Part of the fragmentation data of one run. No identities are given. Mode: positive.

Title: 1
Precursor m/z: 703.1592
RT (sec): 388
       Ion m/z    INTENSITY %
-----------------------------
      126.0601              9
      149.0638              8
      149.1003             10
      179.1025              9
      215.1384              8
      267.0543              9
      268.0510              8
      269.1177             10
      298.2663              9
      334.1029             11
      337.0956             12
      352.7899             10
      389.0410             50
      391.0477             20
      407.0540            100
      409.0529             23
      425.0615             14
      484.7816             10
      508.1796              9
      528.8143              8
      674.3551              8
      685.3586              9

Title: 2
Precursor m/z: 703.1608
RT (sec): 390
       Ion m/z    INTENSITY %
-----------------------------
      135.1219             10
      149.0657             13
      171.1069              5
      224.1615              7
      246.0016              5
      249.0508              7
      285.0602             13
      337.1069              9
      353.0886              6
      371.0805              6
      389.0445             48
      390.0492              8
      391.0420             13
      392.0408             11
      399.0755              6
      407.0567            100
      408.0583             25
      409.0533             29
      410.0540             10
      515.2844              5
      701.3771              6
      701.4754              5

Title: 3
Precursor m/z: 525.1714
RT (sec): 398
       Ion m/z    INTENSITY %
-----------------------------
       80.9523              9
      106.0473             11
      107.0979              9
      179.1105             12
      209.0508             12
      219.0807             13
      223.1093              9
      234.1936              9
      263.1447             10
      270.1558             10
      309.2028             10
      311.2019              9
      321.2012              8
      333.0880             17
      343.2193             11
      371.1458             10
      390.8586              9
      393.2044             10
      405.9831             10
      409.1574              8
      469.3259             10
      525.1721            100

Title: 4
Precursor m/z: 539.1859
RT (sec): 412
       Ion m/z    INTENSITY %
-----------------------------
      109.1128             13
      123.0852              9
      137.1022             10
      152.0662             12
      164.9388             10
      171.1042             10
      190.9737             10
      191.0286              9
      195.0358             10
      221.0829             10
      227.1324             11
      250.1907              9
      261.1845             10
      265.2285             10
      291.1751             11
      348.1196             11
      358.1528              9
      422.1822             10
      441.2837              9
      537.3322             13
      537.3948             25
      539.1871            100

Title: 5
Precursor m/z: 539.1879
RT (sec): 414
       Ion m/z    INTENSITY %
-----------------------------
      105.0813             13
      107.0908             16
      115.8964             11
      149.0614             12
      151.1215             11
      152.0858             14
      208.8323             10
      227.1264             12
      250.1278             12
      259.0558             10
      295.1230             10
      295.1777             11
      348.1085             13
      351.1824             11
      351.2942             13
      353.2304             13
      365.2335             10
      408.9641             10
      454.9337             13
      516.9371             12
      537.3965             32
      539.1859            100

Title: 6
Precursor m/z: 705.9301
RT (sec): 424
       Ion m/z    INTENSITY %
-----------------------------
      133.0889             48
      144.0829             32
      166.0914             39
      177.1152             62
      184.0725             16
      185.0945             23
      188.1056             48
      210.1168             38
      221.1366             24
      243.1562             17
      247.2135             24
      262.1432             16
      285.1552             18
      291.2323             30
      333.2136             26
      365.1358            100
      365.1801             22
      366.1369             35
      465.3156             27
      703.4428             25
      703.9488             31
      705.9247             24

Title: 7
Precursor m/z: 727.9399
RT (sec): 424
       Ion m/z    INTENSITY %
-----------------------------
      124.0884             42
      131.0800             37
      133.0911            100
      137.1301             39
      144.0830             37
      166.0964             64
      188.1079             64
      210.1181             51
      248.1354             36
      267.1743             40
      275.1972             45
      283.1715             45
      290.1752             40
      291.2356             56
      291.2700             39
      311.7009             58
      469.3543             68
      470.3466             37
      725.2756             40
      725.4587             49
      726.4369             38
      727.9365             55

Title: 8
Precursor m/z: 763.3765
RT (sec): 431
       Ion m/z    INTENSITY %
-----------------------------
      117.0591              7
      184.0768             39
      185.1000              7
      186.0830              8
      228.1161              8
      299.7133              7
      315.9714              7
      321.1583             13
      351.2532              7
      365.1342             30
      371.2681              7
      406.2953              7
      419.0961             10
      421.2336            100
      422.2334             48
      422.3293              7
      423.2375             15
      423.3021              8
      553.1038              7
      579.5173              7
      592.5432              7
      761.3873              9

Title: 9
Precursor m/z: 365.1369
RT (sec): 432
       Ion m/z    INTENSITY %
-----------------------------
       95.0904             12
       97.0698             12
      105.0401             37
      106.0391             12
      120.1502             10
      145.0985             12
      148.1141              8
      149.0250             11
      163.0476             12
      163.0813             11
      176.0907             12
      179.0094             10
      200.0844              9
      203.1155             13
      243.0984             23
      245.2010              8
      283.7072              8
      290.9446             14
      325.2000              8
      336.7757              9
      361.2708             10
      365.1366            100

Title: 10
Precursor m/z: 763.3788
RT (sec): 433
       Ion m/z    INTENSITY %
-----------------------------
      104.1158              7
      134.0979              7
      144.0946              8
      167.1493              8
      184.0770             39
      233.0451              8
      365.1364             47
      366.1357             10
      366.1982             10
      417.0315              8
      417.0778              8
      419.2834             12
      421.2299            100
      422.2296             31
      423.2297             17
      425.2635              8
      435.0923             11
      479.1435              8
      484.3617              8
      505.3424             13
      749.4251              8
      760.5927             13

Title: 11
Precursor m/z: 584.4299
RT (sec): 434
       Ion m/z    INTENSITY %
-----------------------------
       80.9576             12
      109.0734             10
      125.1068             10
      163.0781              9
      177.1197              9
      195.1081             11
      205.1661              9
      229.0538             11
      242.2847            100
      243.0891             11
      243.2883             19
      257.0573              9
      288.9342             11
      307.1892              9
      347.2451             10
      365.1356             21
      395.2448             11
      404.1147              9
      441.3549              9
      455.1927              9
      543.2653             14
      549.2260             10

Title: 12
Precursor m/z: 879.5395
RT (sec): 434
       Ion m/z    INTENSITY %
-----------------------------
      133.0871              6
      249.1230              5
      265.1412              5
      273.1568              5
      294.9525              6
      297.1003              5
      319.8418              5
      321.0338              6
      357.0366              5
      365.1349            100
      365.2081              5
      365.3743              5
      366.1385             28
      367.1411              7
      368.1367              5
      387.1263              5
      395.1971              5
      433.2243              6
      455.2478              5
      489.3179              5
      537.3918             32
      766.2356              5

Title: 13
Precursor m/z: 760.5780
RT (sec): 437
       Ion m/z    INTENSITY %
-----------------------------
       97.0757              6
       97.1090              9
      138.1095              7
      151.0800              6
      184.0757            100
      221.1420              7
      227.1286              9
      233.1998              6
      268.1533              9
      321.1405              6
      324.3008              7
      327.0055              6
      365.1353             19
      366.1307              9
      417.0760              9
      419.1918             11
      421.2289             41
      422.2239              6
      436.0878              7
      534.9802              7
      729.8442              6
      760.5807              9

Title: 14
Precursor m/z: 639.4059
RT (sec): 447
       Ion m/z    INTENSITY %
-----------------------------
      151.1118             12
      173.0965             10
      177.1156             11
      177.1420             14
      199.1407             11
      215.1093             19
      238.1157             12
      260.9116             12
      281.1017             13
      318.0844             11
      329.2308             11
      335.2307             11
      363.2154             11
      371.2375             11
      371.2720             11
      414.2756             14
      421.1985             13
      423.2040             12
      436.3411             12
      509.9691             12
      553.3002             11
      639.4048            100

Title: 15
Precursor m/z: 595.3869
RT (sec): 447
       Ion m/z    INTENSITY %
-----------------------------
       84.0974              9
      161.1343             12
      171.1043              9
      172.0964             10
      177.1711             11
      184.0819              9
      247.1877             11
      263.1843             10
      273.1534             11
      275.1479             10
      279.2085             10
      287.1528             10
      295.1675             10
      295.9638             11
      301.1421             23
      315.1839             10
      319.2283             19
      322.2422             11
      325.0960             13
      445.4149             10
      517.2808              9
      595.3784            100

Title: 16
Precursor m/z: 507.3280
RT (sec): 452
       Ion m/z    INTENSITY %
-----------------------------
      112.0516             13
      117.1000             10
      149.0809             11
      149.0979             11
      201.1261             13
      208.1407             10
      209.0853             10
      230.0900             10
      243.0426             12
      248.2234             10
      259.1136             12
      260.1192             11
      269.0820             10
      308.9862             10
      341.2373             11
      349.1889             14
      378.0710             10
      391.3933             10
      467.2182             12
      475.2963             10
      485.3292             15
      507.3263            100

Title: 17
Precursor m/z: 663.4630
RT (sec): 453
       Ion m/z    INTENSITY %
-----------------------------
      133.0939             13
      135.0849             12
      147.1287             11
      171.1017             12
      184.0779             11
      190.0492             12
      215.1035             11
      249.2484             12
      257.1685             15
      275.1579             11
      331.2204             11
      337.1077             11
      339.1986             14
      350.2742             11
      398.9921             11
      402.1231             12
      408.8236             12
      466.4922             11
      568.0703             11
      603.3439             11
      660.2087             12
      663.4619            100

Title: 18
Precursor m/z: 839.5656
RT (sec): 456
       Ion m/z    INTENSITY %
-----------------------------
      133.0905             10
      177.1167             13
      218.0287              9
      249.1262             10
      251.8538             10
      327.9950             10
      329.1617             11
      363.1776             10
      386.1687             10
      412.7721              9
      436.3247              9
      442.0861             10
      526.1802              9
      537.3943             32
      538.3943             12
      539.4018             14
      542.2651             10
      544.9300             11
      775.2587              9
      784.4236             11
      836.4282              9
      839.5707            100

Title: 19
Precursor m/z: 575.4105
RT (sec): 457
       Ion m/z    INTENSITY %
-----------------------------
       77.0868             12
       87.0557             11
      133.0848              8
      136.1265              9
      137.0953             10
      143.0181              9
      198.0343              8
      247.0128              8
      274.1531             10
      300.8880              8
      307.2136              9
      337.1004             10
      349.1850              9
      363.1851              8
      365.7124              8
      385.1809              9
      425.9688              9
      426.3217             11
      503.5969             10
      561.0093             10
      564.4989              9
      575.4100            100

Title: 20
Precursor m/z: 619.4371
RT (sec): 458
       Ion m/z    INTENSITY %
-----------------------------
      115.0464              5
      142.9516              4
      179.1212              4
      191.1084              5
      198.9641              4
      209.1283              4
      235.0217              5
      241.0818              4
      242.1571              4
      271.0124              4
      293.2140              5
      303.8191              5
      333.2430              5
      344.2364              4
      350.2817              6
      353.1746              6
      363.2230              5
      381.3711              5
      399.3496              4
      441.7684              6
      461.2263              5
      619.4358            100

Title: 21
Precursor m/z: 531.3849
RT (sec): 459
       Ion m/z    INTENSITY %
-----------------------------
       48.8965              8
      103.0477              8
      135.0318              8
      143.0197             19
      145.0219              8
      147.0420              7
      166.0897              9
      210.0319              7
      232.1117              7
      271.1663              6
      277.2118             15
      278.8600              8
      281.1884              7
      304.1899              7
      342.1815              9
      345.2255              7
      433.2036              6
      494.3214              7
      508.2066              9
      514.8694              8
      529.3663             14
      531.3852            100

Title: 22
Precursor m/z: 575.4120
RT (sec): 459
       Ion m/z    INTENSITY %
-----------------------------
       95.0556              9
      142.9540              6
      163.0933              9
      163.1111              6
      197.1402              7
      219.0866              7
      243.1169              7
      276.1909              9
      291.1651              7
      293.2140              7
      301.1387              7
      304.9670              9
      305.1684              7
      335.2017              7
      457.1669              7
      461.2647              6
      501.2177              8
      542.0197              6
      573.1464              7
      573.3499              7
      573.3807             12
      575.4089            100

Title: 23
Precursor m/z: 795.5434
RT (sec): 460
       Ion m/z    INTENSITY %
-----------------------------
      126.1428              6
      142.1353              5
      161.0993              6
      242.2841              5
      281.1086              5
      283.1653              5
      324.2582              4
      400.2839              5
      419.2715              5
      423.3148              5
      424.2437              5
      484.2483              5
      499.1996              5
      499.3817              7
      508.1801              5
      538.3978              5
      539.3945              7
      545.1251              5
      770.4844              5
      791.4190              5
      793.4278              7
      795.5429            100

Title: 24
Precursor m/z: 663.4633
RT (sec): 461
       Ion m/z    INTENSITY %
-----------------------------
      142.9565              5
      189.0232              4
      197.0985              4
      229.2887              4
      243.1357              7
      251.1320              4
      301.8338              5
      303.1579              4
      304.0619              4
      307.1233              5
      316.9796              4
      321.2568              6
      323.2543              5
      344.2146              5
      362.2172              5
      363.2533              8
      416.9385              5
      484.3358              4
      607.3892              5
      620.2084             10
      636.3666              5
      663.4634            100

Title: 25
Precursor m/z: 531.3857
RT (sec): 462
       Ion m/z    INTENSITY %
-----------------------------
       68.8987              6
      115.0298              7
      139.1113              6
      142.9541              5
      143.0202             29
      147.1192              5
      176.0671              7
      187.0715              6
      190.1234              6
      191.9504              6
      233.1182              6
      234.1432              7
      244.1752              6
      262.1366              5
      271.1043              6
      387.2009              5
      443.3328              6
      453.3543              5
      527.8279              7
      528.8102              5
      529.1852              5
      531.3847            100

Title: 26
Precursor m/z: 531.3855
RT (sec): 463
       Ion m/z    INTENSITY %
-----------------------------
      115.0273             10
      123.1184              6
      132.0573              5
      133.0299              6
      135.1243              6
      143.0215             11
      164.9263              5
      191.0701              6
      202.0293              5
      233.0787              6
      245.1406              5
      268.0267              5
      284.8705              6
      293.1765              5
      302.2000              5
      321.2371              5
      324.3048              5
      332.1483              5
      343.2122              5
      527.2115              6
      529.4119              5
      531.3860            100

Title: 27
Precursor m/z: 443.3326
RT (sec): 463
       Ion m/z    INTENSITY %
-----------------------------
      105.0753              6
      135.1220              6
      160.0917              6
      162.1303              7
      164.9365              7
      172.0731              6
      173.1046              6
      173.9975              6
      191.0042              8
      209.0768              6
      236.1355              7
      244.1379              9
      328.2364              5
      331.3119              8
      333.1888              9
      341.8142              6
      386.2119              6
      404.7747              7
      441.3137              6
      441.3720              6
      441.6852              8
      443.3328            100

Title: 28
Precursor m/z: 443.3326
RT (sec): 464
       Ion m/z    INTENSITY %
-----------------------------
       95.0227              9
      124.9402             11
      140.9836             13
      141.0969             14
      142.9523             14
      163.0198             12
      164.9263             11
      185.1326             10
      186.0371             14
      186.9138             10
      199.1662             10
      234.1177             11
      239.9260             10
      262.1108             13
      270.2540             13
      287.2440              9
      299.0842             11
      301.1400             10
      329.3285             11
      371.1919             13
      427.3694             10
      443.3315            100

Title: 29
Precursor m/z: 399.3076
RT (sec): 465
       Ion m/z    INTENSITY %
-----------------------------
      109.1077             10
      123.1263              9
      141.0285              8
      143.0801              8
      156.9484              8
      159.0847              9
      163.1620              7
      164.9288              7
      195.1221              7
      217.1023              6
      221.1896              8
      221.9411              8
      235.2109              9
      283.3460              6
      293.2516              7
      296.2617              8
      353.2010              7
      358.1382              7
      371.2494              8
      393.8355              8
      397.3186              8
      399.3054            100

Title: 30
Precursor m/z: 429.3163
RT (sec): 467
       Ion m/z    INTENSITY %
-----------------------------
      113.1546              8
      119.0915              9
      131.0382              8
      147.0853              9
      157.0056             10
      157.0355             10
      223.1656              8
      265.2189              6
      268.0655              7
      277.0538              7
      281.1617              8
      284.3002              8
      301.1363              9
      314.2178              7
      324.2329              8
      324.3248             19
      329.2453             10
      333.1849              8
      346.0312              6
      367.1699              8
      409.2900              7
      429.3187            100

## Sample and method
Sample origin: Mus musculus
Acquired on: maXis
Health: healthy
Genotype: germ free
Method: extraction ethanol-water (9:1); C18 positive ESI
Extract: ethanol-water (9:1)
Sex: female
Title: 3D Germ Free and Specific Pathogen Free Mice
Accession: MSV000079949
